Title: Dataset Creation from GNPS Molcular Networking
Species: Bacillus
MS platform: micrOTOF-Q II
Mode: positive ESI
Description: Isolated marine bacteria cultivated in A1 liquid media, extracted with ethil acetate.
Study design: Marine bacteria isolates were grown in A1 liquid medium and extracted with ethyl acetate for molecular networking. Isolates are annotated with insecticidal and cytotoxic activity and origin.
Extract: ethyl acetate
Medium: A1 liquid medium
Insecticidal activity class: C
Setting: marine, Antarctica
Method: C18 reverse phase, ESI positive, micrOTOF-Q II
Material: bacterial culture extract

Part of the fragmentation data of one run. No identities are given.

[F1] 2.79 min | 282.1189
strong (>30%): 101.1036 106.0436 133.0499 150.0810 152.0526 282.1203
medium (5-30%): 92.0205 95.0770 99.0429 105.0175 108.0534 109.0606 125.0575 151.1184

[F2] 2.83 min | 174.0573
strong (>30%): 102.0450 103.0554 130.0606 174.0538
medium (5-30%): 91.0504 92.0435 96.0348 100.0168 104.0511 116.0353 117.0565 128.0443 129.0489 146.0627

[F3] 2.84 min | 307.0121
strong (>30%): 105.0276 109.9638 117.9358 120.0365 130.0777 138.0785 263.0178 265.0088 266.0193 267.9928 272.0355 282.0052 284.0188
medium (5-30%): 113.9572

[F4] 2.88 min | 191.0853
strong (>30%): 103.0498 117.0489 118.0548 119.0593 147.0540
medium (5-30%): 92.0490 102.0409 104.0489 120.0527 132.0666 146.0585 148.0698 173.0679 191.0833

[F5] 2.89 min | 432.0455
strong (>30%): 307.0108
medium (5-30%): 305.0133 306.0124 308.0085 348.0434

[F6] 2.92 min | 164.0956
strong (>30%): 66.0091 92.0218 95.0429 105.0747 106.0787 108.0394 109.0317 110.0685 119.0304 120.0528 121.0481 122.0968 123.0647 148.0708

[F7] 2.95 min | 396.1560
strong (>30%): 307.0109 308.0160
medium (5-30%): 110.0279 127.0576 271.0481 291.0373 305.0127 309.0351 312.0581 332.0618 340.0125 348.0443 349.0414
weak (<5%): 269.0133

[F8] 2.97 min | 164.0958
strong (>30%): 93.0251 94.0307 108.0413 120.0466 121.0482 122.0524 149.0691
medium (5-30%): 95.0533 105.0306 110.0284 119.0380 126.9780 145.0735 148.0662

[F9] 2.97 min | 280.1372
strong (>30%): 280.1335
medium (5-30%): 94.0479 99.9449 108.0335 109.0493 110.0240 121.0392 123.0635 124.0425 136.0591 150.0794 155.0782 156.0864 278.1189

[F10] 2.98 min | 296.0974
strong (>30%): 130.9764 250.0997 260.0712 278.0868 294.1176
medium (5-30%): 95.0472 110.0466 115.0511 120.0473 134.0809 135.0668 163.1442 256.0630 269.1159

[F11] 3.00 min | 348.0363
strong (>30%): 303.0247 307.0129 308.0166 309.0143
medium (5-30%): 108.0131 109.0292 154.0985 157.0014 163.0089 304.0731 308.0996 313.0960 313.1706 329.1117

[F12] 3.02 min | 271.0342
strong (>30%): 110.0248 127.0461
medium (5-30%): 100.0749 106.0662 109.0451 109.9658 111.9976 128.0439 130.0724 141.9731 152.0753 163.1525 219.0085 269.1513

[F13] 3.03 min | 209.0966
strong (>30%): 93.0531 94.0591 95.0839 104.0571 122.0606 150.0521 151.0534
medium (5-30%): 98.0479 108.0852 110.0481 119.0386 137.0360 140.0372 209.0988

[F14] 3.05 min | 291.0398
strong (>30%): 103.0506 107.9960 109.0323 113.9886 115.0719 120.0495 121.0480 123.0654 127.0850 131.0613 134.0105 139.0893 164.0872 289.1051

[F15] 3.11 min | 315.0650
strong (>30%): 271.0420 297.0684 313.0716 315.0675
medium (5-30%): 121.1061 130.0648 137.0418 139.9487 145.9950 150.0685 180.9708 261.0648 272.0273 295.0512

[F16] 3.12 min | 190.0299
strong (>30%): 78.9255 87.0471 87.8660 103.0515 104.0907 111.0352 116.0640 118.0520 119.0586 120.0589 135.0481 147.0526
medium (5-30%): 94.0336 175.0961

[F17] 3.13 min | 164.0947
strong (>30%): 94.0348 108.0476 119.0343 120.0456 121.0498 122.0542 164.0948
medium (5-30%): 93.0309 95.0387 96.0532 97.0500 107.0356 123.0627 162.0730

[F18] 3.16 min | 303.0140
strong (>30%): 90.8985 93.0502 98.9836 100.9666 105.0767 108.0409 120.0468 164.1044 222.0106 256.1340 267.2079 270.1974 285.1974 301.1322

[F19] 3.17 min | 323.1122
strong (>30%): 323.1081
medium (5-30%): 89.9416 108.0628 111.9813 116.9687 120.0576 129.9602 131.9765 191.9468 260.0659 261.0579 278.0784 279.0875 287.1679

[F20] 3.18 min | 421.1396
strong (>30%): 287.0405 305.0538 328.0677
medium (5-30%): 128.0449 129.0279 147.0328 267.0635 271.0341 287.1585 288.0393 306.0486 309.1601 375.1185 407.0800

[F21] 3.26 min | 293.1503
strong (>30%): 121.0655 123.0774 134.9683 153.0256 164.0891 257.1240 291.1444 293.1542
medium (5-30%): 95.0772 98.0515 110.9452 132.9875 160.0090 260.0715

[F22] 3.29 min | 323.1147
strong (>30%): 131.9865 151.9762 161.9943 234.0565 260.0796 277.0764 323.1172
medium (5-30%): 100.9739 113.9689 116.9579 125.9758 149.9905 261.0867 306.1219

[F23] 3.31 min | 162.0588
strong (>30%): 93.0326 95.0501 107.0328 108.0405 119.0325 120.0431 121.0497
medium (5-30%): 94.0375 105.0306 106.0385 116.9602 117.0550 122.0590 152.0281

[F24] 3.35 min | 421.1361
strong (>30%): 287.0345 305.0543 328.0670
medium (5-30%): 129.0239 147.0355 165.0376 288.0520 306.0576 307.1361 329.0690 421.1326

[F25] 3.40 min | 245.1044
strong (>30%): 125.0705
medium (5-30%): 98.0554 126.0701 153.0882 181.1029

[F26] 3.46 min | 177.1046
strong (>30%): 91.0492 104.0444 118.0599
medium (5-30%): 95.0597 105.0596 106.0590 115.0591 119.0340 127.0452 131.0600 132.0479 134.0867 144.0758 160.0706

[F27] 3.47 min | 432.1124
strong (>30%): 284.0229 299.0118 300.0223 301.0364 302.0184 317.0219 318.0344 319.0434 340.0431
medium (5-30%): 262.0525 267.0773 280.1295 341.0408 344.1034

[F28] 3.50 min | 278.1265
strong (>30%): 278.1248
medium (5-30%): 107.0447 117.0662 121.0467 132.0450 135.0473 136.0642 148.0760 190.1295 236.1101 259.1494 262.1179 276.1500
weak (<5%): 106.0377

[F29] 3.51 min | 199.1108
strong (>30%): 94.0527 95.0663 98.0956 101.0579 102.0449 108.0443 119.0600 121.0722 125.0698 151.0383 153.1079 170.0791 181.0948
medium (5-30%): 110.0674

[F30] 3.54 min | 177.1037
strong (>30%): 92.0501 93.0558 94.0584 100.0677 104.0490 117.0522 120.0515 130.0375 134.0900 135.0849 136.1139 145.0735 160.0596 161.1007

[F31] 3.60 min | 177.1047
strong (>30%): 91.0224 93.0568 105.0407 115.0507 116.0664 117.0528 118.0647 119.0497 120.0703 121.0692 130.0705 133.0781 160.0988
medium (5-30%): 135.0504

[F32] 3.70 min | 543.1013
strong (>30%): 317.0252 543.1008
medium (5-30%): 296.1029 297.1458 298.1175 299.0126 300.1069 302.1028 318.0282 340.0398 370.0688 386.0642 388.0724 479.1106

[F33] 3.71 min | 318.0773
strong (>30%): 113.0291 274.0483 276.0625
medium (5-30%): 83.9198 110.0771 126.0469 141.9665 158.0084 206.0184 242.0634 302.1832 306.0422 308.0591 316.1106

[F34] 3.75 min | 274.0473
strong (>30%): 100.1044 102.0836 102.9436 111.0470 113.9997 123.0783 124.0929 125.0884 141.9759 143.0121 150.9663 173.9733 194.1429 268.9981

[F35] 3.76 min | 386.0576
strong (>30%): 113.0275 126.0326 144.0456 317.0225 343.0356 386.0578
medium (5-30%): 114.0393 282.0216 300.0166 301.0396 303.0181 322.0602 340.0446 369.1933

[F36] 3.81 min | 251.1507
strong (>30%): 110.0663 122.0711 123.0773 251.1510
medium (5-30%): 93.0399 96.0516 102.0892 107.0509 111.0705 112.0777 121.0598 124.0889 136.0620 142.0986

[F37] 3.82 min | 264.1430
strong (>30%): 91.0479 107.0519 124.0651
medium (5-30%): 100.0686 101.0550 110.0522 119.0268 120.0506 121.0407 136.0751 144.0517 149.9971 150.0799 164.1062

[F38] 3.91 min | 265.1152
strong (>30%): 124.0740
medium (5-30%): 106.9759 107.0432 108.0452 109.0499 110.0527 113.0647 119.0455 120.0396 121.0470 136.0778 153.1209 263.1027
weak (<5%): 112.0735

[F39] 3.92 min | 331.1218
strong (>30%): 329.1656
medium (5-30%): 93.8680 106.0595 108.0537 114.0544 126.0917 130.0598 235.1094 267.1267 287.0706 288.0670 296.1059 305.0472 313.1247

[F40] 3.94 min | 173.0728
strong (>30%): 102.0446 103.0475 129.0519 130.0592 131.0693 145.0692
medium (5-30%): 91.0360 104.0527 105.0488 107.0456 114.0344 127.0447 128.0482 134.0651

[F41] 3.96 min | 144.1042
strong (>30%): 112.0206 113.0310
medium (5-30%): 99.0174 99.0890 114.0315 126.0350

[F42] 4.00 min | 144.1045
strong (>30%): 112.0162 113.0274
medium (5-30%): 99.0208 102.0508 114.0412 115.0170 126.0349
weak (<5%): 112.1297

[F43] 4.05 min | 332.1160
strong (>30%): 101.0545 108.0425 124.0819 125.0683 132.0490 147.9642 153.0596 154.1251 267.1248 288.1006 289.1675 290.0354 299.2478 330.1715

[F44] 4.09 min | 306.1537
strong (>30%): 119.0337 288.1409 304.1398
medium (5-30%): 92.0551 117.0510 120.0493 123.0880 131.0169 134.0525 148.0596 159.0813 164.0848 264.0491 291.1498

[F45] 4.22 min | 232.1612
strong (>30%): 94.0600 108.0524 110.0982 112.0728 114.0919 115.0561 144.0765
medium (5-30%): 100.0686 106.0670 107.0930 109.0639 117.0699 143.0656 152.1094

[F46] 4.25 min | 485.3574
strong (>30%): 485.3524
medium (5-30%): 102.0891 105.0670 109.0420 114.0922 214.9857 277.1299 278.1275 301.1038 308.1256 314.0897 352.0691 368.1563 369.0783

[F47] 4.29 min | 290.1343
strong (>30%): 105.0700 130.0562 290.1359
medium (5-30%): 91.0526 95.0744 103.0445 108.0369 110.0513 112.0760 113.0258 122.0950 132.0756 133.0426 136.0767

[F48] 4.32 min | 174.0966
strong (>30%): 103.0508 104.0516 130.0615
medium (5-30%): 97.0000 97.0604 98.0560 102.0433 108.0798 112.0315 115.0244 117.0357 119.0389 120.0660 131.0573

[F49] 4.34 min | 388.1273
strong (>30%): 105.0676 317.1144 326.0893 359.1110 388.1296
medium (5-30%): 101.0514 108.0528 112.0967 126.0838 169.0719 274.0952 303.0081 303.1172 315.1143

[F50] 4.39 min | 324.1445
strong (>30%): 324.1471
medium (5-30%): 96.0370 105.0720 108.0487 110.0628 111.0643 130.0698 136.0699 259.1433 260.1713 297.1470 307.0991 308.1705 322.1130

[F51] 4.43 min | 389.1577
strong (>30%): 105.0663 149.0194 274.0746 316.1086 317.1244 326.0998 326.1732 350.1202 359.1098
medium (5-30%): 267.1191 304.0720 310.1315 318.1080 373.1707

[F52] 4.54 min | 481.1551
strong (>30%): 105.0699 106.0854 110.0582 112.0686 158.0698 277.1244 278.0416 285.1195 295.0768 297.0473 324.2215 352.1012 389.1415 428.1187

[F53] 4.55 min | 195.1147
strong (>30%): 98.0561
medium (5-30%): 94.0598 95.0599 104.0411 105.0549 108.0930 115.0565 118.0319 120.0475 135.0402 137.0639 169.1282 174.0497 178.1112

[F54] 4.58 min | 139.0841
strong (>30%): 109.0707 121.0720 122.0713
medium (5-30%): 93.0386 94.0586 94.9410 95.0539 96.0668 107.0714 108.0717 120.0490

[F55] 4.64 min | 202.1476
strong (>30%): 98.0940 112.0759 114.0879 140.1031
medium (5-30%): 91.0504 96.0743 106.0606 107.0744 115.0778 119.0450 120.0538 122.0948 123.0779 158.1146

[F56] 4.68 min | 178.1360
strong (>30%): 93.0521 95.0623 96.0815 105.0435 107.0744 108.0263 108.0824 109.0781 116.0453 117.0568 133.1108 135.0845 136.0659 152.0450

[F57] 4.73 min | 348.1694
strong (>30%): 348.1660
medium (5-30%): 346.1462
weak (<5%): 108.0505 112.0648 115.0749 122.0973 123.0744 130.0606 131.0747 136.0557 261.1107 281.0570 330.1508 332.1725

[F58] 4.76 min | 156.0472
strong (>30%): 94.0387 97.0046 112.0238 113.0361 140.9996 142.0085
medium (5-30%): 99.0145 102.0507 103.0527 109.0668 110.0472 125.0034 135.8676 144.9866

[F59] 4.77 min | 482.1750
strong (>30%): 126.0946 296.0750 302.0790 310.1329 348.1676 353.1625 395.1170 412.1516 413.1505 438.1375 439.1781 452.1867 464.2397 480.2192

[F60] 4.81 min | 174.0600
strong (>30%): 112.0204 113.0276 114.0334
medium (5-30%): 99.0104 103.0492 115.0309 130.0612 156.0475
weak (<5%): 123.0091

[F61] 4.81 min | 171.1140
strong (>30%): 98.0916 112.0191 113.0308 114.0313
medium (5-30%): 97.0639 99.0096 100.0082 100.0702 105.0615 109.0500 119.0544 126.0853 127.0412 128.0575

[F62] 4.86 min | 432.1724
strong (>30%): 123.0746 302.1088 432.1740
medium (5-30%): 285.0900 304.1132 414.1435 416.1129 430.1381
weak (<5%): 280.1584 401.1470 413.1497 415.1717 415.3305

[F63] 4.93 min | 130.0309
strong (>30%): 112.0237
medium (5-30%): 113.0463 114.0141

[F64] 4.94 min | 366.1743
strong (>30%): 366.1783
medium (5-30%): 134.0665 266.1233 266.2222 278.0974 283.0835 284.1083 303.0949 306.1822 325.0525 348.1566 349.1779 350.1559 364.1717

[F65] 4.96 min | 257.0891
strong (>30%): 95.0113 106.0577 110.0646 122.0617 130.1581 133.0855 169.0775
medium (5-30%): 91.0513 97.1104 102.0567 105.0629 109.0640 114.0894 211.0777

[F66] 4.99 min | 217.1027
strong (>30%): 103.0525 130.0618
medium (5-30%): 100.0741 102.0493 104.0528 107.0419 112.0742 116.0947 117.0576 128.0558 129.0435 131.0695 138.0888 158.0570

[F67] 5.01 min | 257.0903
strong (>30%): 92.0401 93.0684 95.0574 98.0592 99.0427 102.0374 103.0547 105.0470 107.0827 112.0880 113.0553 123.0643 130.0636 145.0615

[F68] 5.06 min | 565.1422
strong (>30%): 278.1407 291.1204 329.1793 332.1608 333.0856 565.1342
medium (5-30%): 286.1183 289.0294 300.0850 312.0230 313.1409 374.1012 394.0475 536.1392

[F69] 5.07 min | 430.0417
strong (>30%): 115.0715 125.0259 260.1092 262.0547 263.1365 297.1128 302.1053 331.0255 335.0926 370.1343 402.0517 412.1895 426.0828 428.1801

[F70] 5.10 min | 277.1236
strong (>30%): 100.0348 101.0320 102.0890 107.0719 111.0577 115.0553 275.1388
medium (5-30%): 99.0315 103.0504 108.0722 110.0476 134.0614 140.0582 213.1092

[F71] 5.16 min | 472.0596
strong (>30%): 130.0621 158.0586 303.0130 472.0564
medium (5-30%): 103.0501 105.0658 131.0682 283.0752 311.9950 313.0854 332.1184 337.0427 344.0343 391.0468

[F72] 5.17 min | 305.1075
strong (>30%): 277.1151 305.1073
medium (5-30%): 104.0580 122.0704 123.0706 146.0583 286.1492
weak (<5%): 103.0483 115.0667 127.0590 130.0619 273.1140 287.1241 303.1281

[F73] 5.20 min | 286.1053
strong (>30%): 130.0632
medium (5-30%): 92.0484 103.0470 105.0660 107.0522 117.0547 121.9963 123.0824 146.0404 158.0609 159.0613 260.1602 267.0948 269.1360

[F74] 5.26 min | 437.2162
strong (>30%): 144.0822
medium (5-30%): 103.0479 108.0769 117.0691 124.0717 145.0905 162.0958 256.1187 276.1066 277.1237 278.1405 303.0249 310.1182 342.1043

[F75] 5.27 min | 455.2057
strong (>30%): 144.0791
medium (5-30%): 145.0810 161.1023 277.1075 280.0692 290.1037 293.1191 294.1349 295.1072 325.0456 337.1544 355.1556 437.1842 453.2281

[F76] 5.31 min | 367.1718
strong (>30%): 367.1750
medium (5-30%): 115.0667 122.0694 123.0773 144.0795 347.1490 348.1700 350.1885 351.1665
weak (<5%): 117.0647 124.0855 134.0611 349.1802 365.1533

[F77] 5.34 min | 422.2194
strong (>30%): 144.0808
medium (5-30%): 117.0683 145.0805
weak (<5%): 115.0498 161.1044

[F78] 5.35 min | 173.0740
strong (>30%): 102.0440 128.0468 129.0548
medium (5-30%): 91.0350 92.0534 99.0090 101.0331 103.0396 104.0531 105.0542 114.0331 130.0577 133.0459 144.0799

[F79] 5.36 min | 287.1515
strong (>30%): 287.1484
medium (5-30%): 123.0811 130.0613
weak (<5%): 98.0600 103.0495 104.0507 110.0621 122.0619 124.0778 132.0380 158.8731 181.0666 267.1006 285.1217

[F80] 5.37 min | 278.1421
strong (>30%): 91.0480 94.0610 100.0724 105.0621 109.0845 111.0957 119.0476 121.0795 123.0809 130.0550 136.0728 143.0730 155.0739 259.1232

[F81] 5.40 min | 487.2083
strong (>30%): 144.0791 309.0956 327.1261
medium (5-30%): 107.0499 108.1074 145.0836 161.1037 261.1153 291.0885 305.0409 318.0462 356.0556 406.0928 487.2117

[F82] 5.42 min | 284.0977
strong (>30%): 97.0328 103.0500 113.0896 121.0628 125.0700 128.0676 129.0624 142.0623 144.0706 157.0521 267.0985 282.1051 282.2115
medium (5-30%): 110.0608

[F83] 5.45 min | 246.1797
strong (>30%): 98.0907 108.0792 112.0737 114.0900 140.1040
medium (5-30%): 96.0776 99.0803 109.0882 115.0626 122.0933 124.1037 125.0810 158.1118 202.1411

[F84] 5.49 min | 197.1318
strong (>30%): 94.0613 95.0497 98.0545 103.0496 106.9927 107.0581 108.0678 123.0869 135.0917
medium (5-30%): 94.8758 101.0630 102.0653 114.0369 121.0743

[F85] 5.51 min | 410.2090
strong (>30%): 144.0813
medium (5-30%): 115.0504 117.0612 118.0674 145.0852

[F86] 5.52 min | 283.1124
strong (>30%): 91.0504 120.0723 146.1013 167.0673 266.1224 267.1054 281.1134
medium (5-30%): 103.0555 105.0346 113.9685 117.0741 123.0596 126.0987 265.1817

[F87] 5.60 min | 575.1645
strong (>30%): 283.1053 315.1141 333.0557 575.1683
medium (5-30%): 269.0462 298.1069 299.1125 314.1167 316.1383 317.1270 325.1383 334.0575 356.0687 357.0639

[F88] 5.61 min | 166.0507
strong (>30%): 96.0417 97.0752 105.0643 109.0733 117.0567 119.0615 120.0806 126.0569 127.0565
medium (5-30%): 110.0797 136.0721 147.0888 150.1602

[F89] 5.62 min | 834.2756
strong (>30%): 315.0390 333.0534 575.1625 576.1639
medium (5-30%): 316.0537 334.0400 335.0459 356.0743 357.0764 574.1301 577.1437 592.1616 593.1811 594.1680

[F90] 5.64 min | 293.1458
strong (>30%): 117.0639 144.0803 275.1393
medium (5-30%): 103.0542 104.0626 107.0520 110.0489 115.0561 118.0649 143.0781 145.0781 258.1187 276.1592 291.1511

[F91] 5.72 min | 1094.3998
strong (>30%): 575.1556 576.1598
medium (5-30%): 315.0456 333.0490 467.1007 468.0928 573.1746 577.1522 834.2718 835.2728 836.2722 837.2679 852.2820 853.2831
